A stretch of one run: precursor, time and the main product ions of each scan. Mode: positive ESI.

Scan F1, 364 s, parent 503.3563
Main peaks [25-100%]: m/z 503.358,433.190
Other peaks [0-25%]: m/z 456.208,451.202,434.194,435.200,501.303,415.186,438.193,222.968,467.237,278.023,333.211,415.143,433.113,93.071,266.991,501.343

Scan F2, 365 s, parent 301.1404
Main peaks [25-100%]: m/z 301.142
Other peaks [0-25%]: m/z 217.174,138.137,225.047,232.049,107.085,225.942,299.183,233.070,221.153

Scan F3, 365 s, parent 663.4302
Main peaks [25-100%]: m/z 663.430
Other peaks [0-25%]: m/z 385.659,133.085,417.250,309.219,463.251,325.321,433.215,403.200,549.323,437.340,630.920,319.259,177.116,377.318,660.330,615.153,184.071

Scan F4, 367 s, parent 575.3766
Main peaks [25-100%]: m/z 575.383
Other peaks [0-25%]: m/z 549.987,572.690,572.014,316.193,433.188,311.346,573.343,367.271,330.007,89.058,267.157,315.151,509.905,518.810,307.057,501.483,258.253

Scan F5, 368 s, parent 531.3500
Main peaks [25-100%]: m/z 531.354
Other peaks [0-25%]: m/z 529.375,529.827,498.728,426.245,288.033,144.074,155.100,372.256,97.101,228.131,227.123,404.255,529.293,280.221,387.234,303.047,495.192

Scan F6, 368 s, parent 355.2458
Main peaks [25-100%]: m/z 355.248
Other peaks [0-25%]: m/z 211.174,336.691,353.290,208.022,282.918,169.125,214.136,214.861,244.926,302.104,297.140,75.014,277.008,331.294,97.046,80.949,119.082

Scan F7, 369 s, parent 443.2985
Main peaks [25-100%]: m/z 443.296
Other peaks [0-25%]: m/z 308.304,157.102,89.057,419.034,385.188,408.201,187.026,201.030,188.105,347.220,346.845,377.723,254.139,323.931,155.144,188.908,187.112

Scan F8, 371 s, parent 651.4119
Main peaks [25-100%]: m/z 651.411
Other peaks [0-25%]: m/z 649.434,89.059,648.922,80.056,611.050,372.015,102.065,201.113,254.143,386.184,199.123,243.151,400.895,319.160,482.771,592.200,605.054

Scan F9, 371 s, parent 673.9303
Main peaks [25-100%]: m/z 673.934
Other peaks [0-25%]: m/z 361.168,671.954,287.180,671.444,369.211,595.188,353.205,133.086,440.326,596.666,670.422,107.043,303.231,459.276,123.082,203.091,441.277

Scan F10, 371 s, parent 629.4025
Main peaks [25-100%]: m/z 629.397
Other peaks [0-25%]: m/z 596.393,557.172,99.121,85.102,574.026,413.022,614.519,199.126,387.328,221.136,271.276,426.043,530.619,627.417,448.403,626.407,452.728

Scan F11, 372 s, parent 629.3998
Main peaks [25-100%]: m/z 629.398
Other peaks [0-25%]: m/z 221.140,133.087,626.922,626.382,85.100,627.402,90.067,113.136,177.109,536.748,627.445,183.079,485.963,163.813,618.920,408.989,516.310

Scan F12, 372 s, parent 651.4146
Main peaks [25-100%]: m/z 651.407,649.448,648.925
Other peaks [0-25%]: m/z 648.409,177.108,629.484,199.122,649.384,479.463,89.061,302.987,120.979,519.806,301.181,529.334,549.313,435.075,236.993

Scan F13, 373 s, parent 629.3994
Main peaks [25-100%]: m/z 629.400
Other peaks [0-25%]: m/z 626.915,627.427,133.088,177.113,626.392,321.234,125.137,618.926,594.349,441.352,265.174,499.056,552.536,199.127,89.061,100.119,85.101

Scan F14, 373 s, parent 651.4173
Main peaks [25-100%]: m/z 651.410
Other peaks [0-25%]: m/z 648.930,649.447,385.262,146.091,89.060,335.121,604.758,192.933,561.786,319.071,459.059,584.994,509.078,549.326,221.132,283.269,435.217

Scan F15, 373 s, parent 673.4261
Main peaks [25-100%]: m/z 673.425
Other peaks [0-25%]: m/z 671.445,670.937,177.115,89.061,662.442,315.292,221.132,256.181,642.739,440.013,671.364,266.161,287.189,254.137,560.341,102.068,131.069

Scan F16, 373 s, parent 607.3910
Main peaks [25-100%]: m/z 607.388
Other peaks [0-25%]: m/z 605.410,177.114,604.378,604.906,89.058,604.407,136.926,505.813,596.393,604.880,506.788,199.123,269.188,227.168,289.168,276.170,526.528

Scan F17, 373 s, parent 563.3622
Main peaks [25-100%]: m/z 563.359
Other peaks [0-25%]: m/z 561.396,177.108,560.358,301.217,188.105,133.083,89.061,552.867,461.265,213.159,102.067,561.346,487.568,249.059,545.300,559.681,159.033

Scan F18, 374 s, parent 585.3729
Main peaks [25-100%]: m/z 585.370
Other peaks [0-25%]: m/z 583.388,582.876,133.086,582.365,89.057,134.091,144.075,441.739,265.152,461.767,245.126,323.230,333.052,232.126,177.114,220.021,366.215

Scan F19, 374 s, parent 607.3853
Main peaks [25-100%]: m/z 607.384
Other peaks [0-25%]: m/z 89.060,604.379,177.112,605.389,87.041,221.131,566.091,604.900,85.102,351.036,199.122,287.175,133.082,309.193,367.253,503.438,331.007

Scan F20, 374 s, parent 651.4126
Main peaks [25-100%]: m/z 651.413
Other peaks [0-25%]: m/z 648.933,649.440,177.114,133.085,313.151,298.178,599.034,338.179,515.974,222.987,164.098,317.791,155.098,83.085,209.068,210.112,649.391

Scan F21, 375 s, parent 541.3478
Main peaks [25-100%]: m/z 541.345
Other peaks [0-25%]: m/z 89.058,538.336,133.085,538.831,177.114,539.361,530.375,411.288,102.067,144.081,254.145,265.153,301.251,276.161,477.745,358.104,473.970

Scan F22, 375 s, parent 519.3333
Main peaks [25-100%]: m/z 519.333
Other peaks [0-25%]: m/z 517.374,89.061,133.085,516.828,221.137,516.332,199.123,232.127,515.654,177.109,243.156,186.115,210.115,396.917,419.062,498.470,166.086

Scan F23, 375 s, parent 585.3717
Main peaks [25-100%]: m/z 585.372
Other peaks [0-25%]: m/z 177.113,133.088,89.060,582.885,221.136,583.359,583.393,574.378,301.220,243.156,90.066,583.868,276.155,582.356,155.103,571.325,365.832

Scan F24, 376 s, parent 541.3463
Main peaks [25-100%]: m/z 541.346
Other peaks [0-25%]: m/z 538.334,89.059,177.112,221.139,538.837,539.353,199.125,113.135,188.180,406.750,539.836,309.192,243.152,239.153,168.105,360.976,324.226

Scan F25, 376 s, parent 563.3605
Main peaks [25-100%]: m/z 563.358
Other peaks [0-25%]: m/z 561.390,133.085,177.112,560.884,560.351,89.057,221.144,85.098,558.695,102.076,465.055,155.102,321.256,178.119,164.099,251.177,262.124

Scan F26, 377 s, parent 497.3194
Main peaks [25-100%]: m/z 497.319
Other peaks [0-25%]: m/z 89.061,85.103,282.280,494.313,384.702,133.090,244.167,221.138,269.977,320.685,329.171,163.075,491.767,395.898,495.817,232.138,443.303

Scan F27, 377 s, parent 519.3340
Main peaks [25-100%]: m/z 519.333
Other peaks [0-25%]: m/z 517.372,177.114,89.061,133.085,516.821,516.314,517.322,131.070,127.146,254.146,146.094,365.316,144.078,189.111,490.814,85.099,163.029

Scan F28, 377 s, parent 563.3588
Main peaks [25-100%]: m/z 563.359
Other peaks [0-25%]: m/z 561.384,133.084,560.871,221.138,127.153,389.784,199.127,113.137,125.114,177.115,254.142,560.339,439.262,552.364,403.452,210.115,522.842

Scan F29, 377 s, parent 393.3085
Main peaks [25-100%]: m/z 393.311
Other peaks [0-25%]: m/z 263.104,224.050,345.914,355.161,378.323,223.151,306.104,241.213,353.202,188.157,233.069,309.994,326.950,201.116,212.061,371.215,229.936

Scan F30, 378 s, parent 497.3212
Main peaks [25-100%]: m/z 497.322
Other peaks [0-25%]: m/z 494.816,177.111,133.084,494.310,89.058,127.147,210.117,495.313,323.737,395.227,80.056,155.100,411.219,221.139,85.103,113.133,166.090

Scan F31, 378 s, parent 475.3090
Main peaks [25-100%]: m/z 475.305,473.345
Other peaks [0-25%]: m/z 472.800,155.098,177.113,472.295,113.126,355.906,137.027,472.929,161.098,419.236,102.065,245.920,89.059,285.955,164.111,221.142

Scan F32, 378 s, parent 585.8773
Main peaks [25-100%]: m/z 585.872
Other peaks [0-25%]: m/z 133.087,89.061,178.113,582.890,574.389,279.210,574.877,199.126,221.141,177.111,507.181,113.058,483.274,142.997,166.090,287.170,583.402

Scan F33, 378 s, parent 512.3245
Main peaks [25-100%]: m/z 512.327
Other peaks [0-25%]: m/z 177.110,155.103,144.077,133.092,509.815,476.270,499.923,395.987,283.176,294.708,234.114,490.305,509.294,502.339,475.803,276.159,415.206

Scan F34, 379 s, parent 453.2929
Main peaks [25-100%]: m/z 453.292
Other peaks [0-25%]: m/z 133.085,450.782,89.060,265.103,117.094,177.114,134.088,221.046,257.205,331.172,365.976,451.299,175.086,156.069,435.244,301.109,214.126

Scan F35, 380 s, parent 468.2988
Main peaks [25-100%]: m/z 468.298
Other peaks [0-25%]: m/z 465.784,89.061,133.086,283.181,251.080,169.202,365.214,385.224,407.328,156.104,303.060,457.804,189.038,274.183,331.218,460.955,464.496

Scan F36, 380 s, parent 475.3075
Main peaks [25-100%]: m/z 475.306,473.344
Other peaks [0-25%]: m/z 89.060,85.105,472.802,472.298,133.083,232.151,454.261,177.111,155.097,473.483,188.105,464.318,243.154,450.282,188.044,221.138

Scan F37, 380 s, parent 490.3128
Main peaks [25-100%]: m/z 490.313,487.358
Other peaks [0-25%]: m/z 488.376,487.303,133.083,488.328,487.822,453.305,85.099,439.364,402.995,419.193,289.910,274.177,219.121,457.887,257.154,337.902

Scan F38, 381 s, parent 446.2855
Main peaks [25-100%]: m/z 446.285
Other peaks [0-25%]: m/z 444.337,133.086,443.331,443.780,177.113,435.292,188.102,221.137,155.101,89.061,199.119,416.253,85.102,249.115,421.279,333.192,365.787

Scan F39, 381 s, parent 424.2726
Main peaks [25-100%]: m/z 424.273
Other peaks [0-25%]: m/z 89.060,133.087,102.067,421.756,177.116,422.265,80.054,145.022,164.105,199.105,170.197,166.086,222.135,421.689,186.092,192.177,254.146

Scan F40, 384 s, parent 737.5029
Main peaks [25-100%]: m/z 737.502
Other peaks [0-25%]: m/z 448.951

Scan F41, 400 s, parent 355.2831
Main peaks [25-100%]: m/z 355.281,353.352
Other peaks [0-25%]: m/z 309.322,335.346,313.290,331.301,177.088,95.015,169.133,141.119,93.037,197.162,113.075,282.275,225.895,99.988,352.887

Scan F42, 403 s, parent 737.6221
Main peaks [25-100%]: m/z 369.313,131.081
Other peaks [0-25%]: m/z 370.314,735.490,391.291,270.316,371.320,132.083,114.042,372.315,407.262,368.312,120.983,199.071,666.359,718.432,304.197,644.013

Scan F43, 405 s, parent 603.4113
Main peaks [25-100%]: m/z 603.405
Other peaks [0-25%]: m/z 425.262,388.281,137.060,601.385,227.915,547.417,318.297,495.860,509.298,595.331,570.690,263.176,399.242,489.212,590.342,515.656,543.227

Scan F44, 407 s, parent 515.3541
Main peaks [25-100%]: m/z 515.359
Other peaks [0-25%]: m/z 487.179,434.205,353.680,438.738,221.040,456.979,472.282,343.105,80.946,332.994,232.127,134.012,266.093,454.285,214.149,282.261,325.240

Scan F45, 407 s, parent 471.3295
Main peaks [25-100%]: m/z 471.332
Other peaks [0-25%]: m/z 307.106,462.764,396.211,363.164,119.096,373.307,338.932,314.937,222.949,234.992,443.196,447.277,97.104,303.137,297.129,373.220,141.099

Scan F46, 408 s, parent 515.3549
Main peaks [25-100%]: m/z 515.360
Other peaks [0-25%]: m/z 446.878,504.039,99.988,298.934,257.244,476.984,484.225,498.273,296.892,297.234,315.059,392.288,497.275,455.488,497.953,201.122,438.268

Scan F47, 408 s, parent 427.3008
Main peaks [25-100%]: m/z 427.299
Other peaks [0-25%]: m/z 310.316,180.917,200.965,387.225,301.143,263.210,353.190,409.420,283.152,411.335,187.174,226.948,413.225,415.165,251.030,267.943,367.331

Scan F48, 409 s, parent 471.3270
Main peaks [25-100%]: m/z 471.331
Other peaks [0-25%]: m/z 363.174,251.045,174.136,361.096,469.315,191.181,243.113,130.099,328.945,117.064,468.793,395.319,445.375,179.039,209.189,435.194,409.304

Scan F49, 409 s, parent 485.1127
Main peaks [25-100%]: m/z 485.116,482.820,482.314,483.396
Other peaks [0-25%]: m/z 283.165,482.405,133.085,137.064,393.210,467.401,302.768,327.807,407.331,107.067,271.052,437.248,466.382,384.312

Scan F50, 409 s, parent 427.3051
Main peaks [25-100%]: m/z 427.305
Other peaks [0-25%]: m/z 310.303,130.088,377.329,168.030,313.074,350.084,399.025,350.237,382.975,383.331,283.948,367.290,245.120,399.374,367.330,189.160,367.224

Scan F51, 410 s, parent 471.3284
Main peaks [25-100%]: m/z 471.335
Other peaks [0-25%]: m/z 89.069,451.322,439.686,337.028,399.115,307.109,182.092,237.041,376.187,283.052,315.181,410.969,468.263,117.091,253.049,401.785,99.985

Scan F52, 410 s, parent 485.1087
Main peaks [25-100%]: m/z 482.309,482.821,483.376,483.299,385.280,422.369,469.368,299.090,469.328,177.112,196.942,226.042,207.057,139.008,422.209,482.946,141.166,441.126

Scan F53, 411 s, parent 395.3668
Main peaks [25-100%]: m/z 395.364
Other peaks [0-25%]: m/z 133.109,160.119,377.322,213.160,82.072,115.114,145.097,243.053,327.201,331.963,393.254,143.087,377.220,141.063,188.153,393.193,159.121

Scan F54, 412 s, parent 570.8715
Main peaks [25-100%]: m/z 570.864,218.103,310.354,533.976,351.042,535.360
Other peaks [0-25%]: m/z 271.025,161.116,239.129,401.269,158.960,177.106,221.140,241.240,310.308,404.063,89.059,186.969

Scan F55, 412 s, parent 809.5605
Main peaks [25-100%]: m/z 809.561
Other peaks [0-25%]: m/z 487.056,605.950,193.123,606.075,649.024,807.466,640.916,382.735,467.298,185.044,294.835,496.198,607.262,789.423,697.305,766.337,234.991

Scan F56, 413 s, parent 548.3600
Main peaks [25-100%]: m/z 548.355
Other peaks [0-25%]: m/z 89.058,545.401,546.414,369.240,546.344,155.098,439.248,537.864,235.063,374.273,424.189,246.139,391.312,545.272,421.337,512.123,429.261

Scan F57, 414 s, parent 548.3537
Main peaks [25-100%]: m/z 548.354
Other peaks [0-25%]: m/z 545.405,546.382,393.345,424.027,259.157,368.324,264.160,384.199,221.037,312.133,523.838,382.231,488.064,463.327,377.218,489.056,207.025

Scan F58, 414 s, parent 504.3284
Main peaks [25-100%]: m/z 504.328
Other peaks [0-25%]: m/z 177.114,501.370,233.089,347.954,502.373,501.318,260.126,449.210,252.094,162.137,342.194,395.232,447.536,493.334,90.063,419.323,218.109

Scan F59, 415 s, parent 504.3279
Main peaks [25-100%]: m/z 504.324
Other peaks [0-25%]: m/z 501.374,501.830,177.110,133.088,241.128,190.855,501.252,253.195,445.115,502.373,179.003,249.099,439.307,493.329,155.095,401.268,173.002

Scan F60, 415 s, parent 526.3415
Main peaks [25-100%]: m/z 526.341
Other peaks [0-25%]: m/z 188.111,516.972,523.345,199.129,417.760,212.118,316.939,277.017,133.083,293.175,488.108,488.977,141.167,162.115,310.314,471.270,81.070

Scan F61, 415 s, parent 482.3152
Main peaks [25-100%]: m/z 482.314
Other peaks [0-25%]: m/z 177.112,133.085,479.810,155.104,480.318,113.069,89.049,118.037,203.057,382.327,221.140,403.184,471.328,344.063,421.342,468.276,471.829

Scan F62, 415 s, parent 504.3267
Main peaks [25-100%]: m/z 504.325
Other peaks [0-25%]: m/z 501.360,501.322,501.821,177.113,89.062,502.337,298.160,188.107,479.317,133.082,155.103,494.275,501.857,90.055,99.119,502.390,175.099

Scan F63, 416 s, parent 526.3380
Main peaks [25-100%]: m/z 526.337
Other peaks [0-25%]: m/z 197.194,177.114,139.148,215.145,264.703,221.139,232.125,515.355,326.298,282.271,252.084,474.955,523.834,195.073,308.725,311.178,492.286

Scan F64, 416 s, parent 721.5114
Main peaks [25-100%]: m/z 721.510
Other peaks [0-25%]: m/z 252.209,225.124,244.064,645.034,233.152,405.274,505.496,368.966,407.294,603.282,327.192,634.992,719.387,159.115,184.073,588.313,718.991

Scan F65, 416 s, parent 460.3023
Main peaks [25-100%]: m/z 460.302
Other peaks [0-25%]: m/z 177.115,133.085,325.220,456.400,449.307,457.287,458.361,155.099,333.194,239.056,303.192,199.132,219.121,283.254,306.148,174.111,234.072

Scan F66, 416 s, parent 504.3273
Main peaks [25-100%]: m/z 504.327,501.366
Other peaks [0-25%]: m/z 502.374,501.337,466.286,155.100,270.310,501.848,479.804,359.185,166.088,177.115,188.103,469.117,384.338,224.158,363.291,234.069

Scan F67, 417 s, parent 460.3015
Main peaks [25-100%]: m/z 460.301
Other peaks [0-25%]: m/z 133.086,457.792,457.345,221.140,89.066,241.256,457.294,415.359,351.200,133.839,219.122,458.326,367.860,439.343,434.443,440.849,449.319

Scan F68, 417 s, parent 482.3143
Main peaks [25-100%]: m/z 482.315
Other peaks [0-25%]: m/z 479.814,373.207,177.115,221.151,471.329,421.351,99.117,127.146,159.115,479.309,89.053,133.083,155.098,166.088,149.134,164.104,317.223

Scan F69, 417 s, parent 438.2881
Main peaks [25-100%]: m/z 438.286
Other peaks [0-25%]: m/z 177.107,166.094,134.089,113.134,156.098,210.118,146.063,197.090,349.222,107.072,133.080,226.170,422.252,199.129,357.187,372.929,89.061

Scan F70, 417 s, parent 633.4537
Main peaks [25-100%]: m/z 633.451
Other peaks [0-25%]: m/z 294.109,631.533,184.072,601.341,199.204,409.048,578.145,151.079,269.185,438.799,382.256,467.872,559.755,563.060,631.401,310.305,163.075

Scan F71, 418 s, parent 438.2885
Main peaks [25-100%]: m/z 438.288
Other peaks [0-25%]: m/z 133.086,435.787,221.142,270.318,177.122,435.282,329.186,332.024,90.071,89.060,124.078,414.773,136.932,227.171,395.180,100.075,394.902

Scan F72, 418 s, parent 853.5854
Main peaks [25-100%]: m/z 853.589
Other peaks [0-25%]: m/z 412.744,337.234,360.754,834.489,849.621,134.094,223.003,689.377,184.074,748.446,751.015,232.110,602.796,704.471,340.137,439.185,571.402

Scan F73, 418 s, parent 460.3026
Main peaks [25-100%]: m/z 460.302
Other peaks [0-25%]: m/z 124.080,458.348,254.132,99.116,199.119,414.662,99.991,283.288,91.073,102.073,457.358,249.117,340.254,440.376,159.078,203.060,225.082

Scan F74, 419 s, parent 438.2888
Main peaks [25-100%]: m/z 438.288
Other peaks [0-25%]: m/z 435.355,221.138,87.047,133.084,182.096,124.078,227.138,436.361,177.107,308.135,89.054,436.381,137.128,329.189,129.100,139.119,200.105
